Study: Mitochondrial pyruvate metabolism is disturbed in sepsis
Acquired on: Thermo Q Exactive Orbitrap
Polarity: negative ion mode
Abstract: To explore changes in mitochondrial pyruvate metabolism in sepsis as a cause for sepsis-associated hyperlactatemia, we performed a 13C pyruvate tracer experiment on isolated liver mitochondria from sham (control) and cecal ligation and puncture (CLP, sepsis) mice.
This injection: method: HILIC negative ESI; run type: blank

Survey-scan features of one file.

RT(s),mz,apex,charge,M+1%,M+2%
1679,308.222,2.6e6,1,20,-
1679,401.279,4.8e5,-,-,-
1679,281.142,4.3e5,-,-,-
1679,171.139,3.8e6,-,-,-
1679,244.191,4.4e5,-,-,-
1679,393.284,3.1e5,-,-,-
1680,213.197,9.9e5,-,-,-
1680,335.269,9.0e5,-,-,-
1680,329.243,6.0e5,-,-,-
1680,378.277,4.3e5,-,-,-
1680,369.311,4.2e5,-,-,-
1680,427.353,4.0e5,-,-,-
1680,469.364,3.5e5,-,-,-
1680,356.279,3.1e5,-,-,-
1681,283.238,2.5e6,1,17,-
1681,294.242,1.5e6,-,-,-
1681,483.307,4.7e5,-,-,-
1681,313.237,4.4e5,-,-,-
1681,319.214,4.2e5,-,-,-
1681,336.193,3.9e5,-,-,-
1681,229.180,3.7e5,-,-,-
1681,209.166,3.5e5,-,-,-
1681,136.077,3.1e5,-,-,-
1681,98.061,3.1e5,-,-,-
1681,343.258,3.7e6,-,-,-
1681,323.232,3.0e6,-,-,-
1681,396.274,1.7e6,1,25,-
1681,315.170,4.2e5,-,-,-
1682,383.253,1.7e6,1,23,-
1682,382.258,8.1e5,-,-,-
1682,414.304,5.3e5,-,-,-
1682,353.279,1.6e6,-,-,-
1682,383.326,7.5e5,-,-,-
1682,428.312,6.5e5,-,-,-
1683,479.312,1.0e6,-,-,-
1683,401.328,8.9e5,-,-,-
1683,344.261,7.5e5,-,-,-
1683,356.261,4.8e5,-,-,-
1683,413.301,2.3e6,-,-,-
1683,324.236,5.5e5,-,-,-
1684,357.237,3.4e6,-,-,-
1684,211.181,4.7e5,-,-,-
1684,359.209,3.3e5,-,-,-
1685,320.221,1.8e6,-,-,-
1685,263.212,1.6e6,1,20,-
1685,359.253,1.3e6,1,21,-
1685,383.290,5.5e5,-,-,-
1685,385.233,5.0e5,-,-,-
1685,354.282,3.7e5,-,-,-
1685,203.056,3.2e5,-,-,-
1685,449.265,3.1e5,-,-,-
1685,339.300,3.2e6,-,-,-
1685,249.149,2.1e6,-,-,-
1685,285.206,1.4e6,-,-,-
1685,360.237,1.3e6,1,27,-
1685,339.235,1.0e6,-,-,-
1686,341.243,6.9e6,1,21,-
1686,309.206,1.7e6,-,-,-
1686,325.212,1.4e6,-,-,-
1686,358.241,6.5e5,-,-,-
1686,391.259,4.2e5,-,-,-
1686,260.165,3.9e5,-,-,-
1686,480.316,3.6e5,-,-,-
1687,317.199,1.1e6,-,-,-
1687,340.303,7.3e5,-,-,-
1687,315.264,4.9e5,-,-,-
1687,213.074,3.4e5,-,-,-
1687,223.145,3.1e5,-,-,-
1687,250.152,3.7e5,-,-,-
1688,123.045,3.8e5,-,-,-
1688,407.254,3.2e5,-,-,-
1688,319.195,3.2e5,-,-,-
1688,270.134,3.0e5,-,-,-
1689,281.222,8.9e6,1,18,-
1689,328.211,2.1e6,1,18,-
1689,262.180,1.2e6,-,-,-
1689,335.209,6.4e5,-,-,-
1689,412.317,5.5e5,-,-,-
1689,400.269,5.3e5,-,-,-
1689,249.168,1.9e6,-,-,-
1689,439.317,7.9e5,-,-,-
1689,456.307,6.4e5,-,-,-
1689,321.225,4.4e5,-,-,-
1689,367.295,3.7e5,-,-,-
1690,299.233,4.8e6,1,17,-
1690,384.237,9.3e5,-,-,-
1690,414.369,6.7e5,-,-,-
1690,315.227,4.2e5,-,-,-
1690,323.269,3.3e5,-,-,-
1690,268.227,7.9e5,-,-,-
1690,256.191,3.4e5,-,-,-
1691,328.248,2.6e6,1,19,-
1691,509.360,9.4e5,-,-,-
1691,246.113,7.7e5,-,-,-
1691,370.222,5.1e5,-,-,-
1691,139.076,3.0e6,-,-,-
1691,437.338,3.8e5,-,-,-
1691,282.198,3.2e5,-,-,-
1692,346.249,4.9e5,-,-,-
1693,368.243,1.7e6,1,23,-
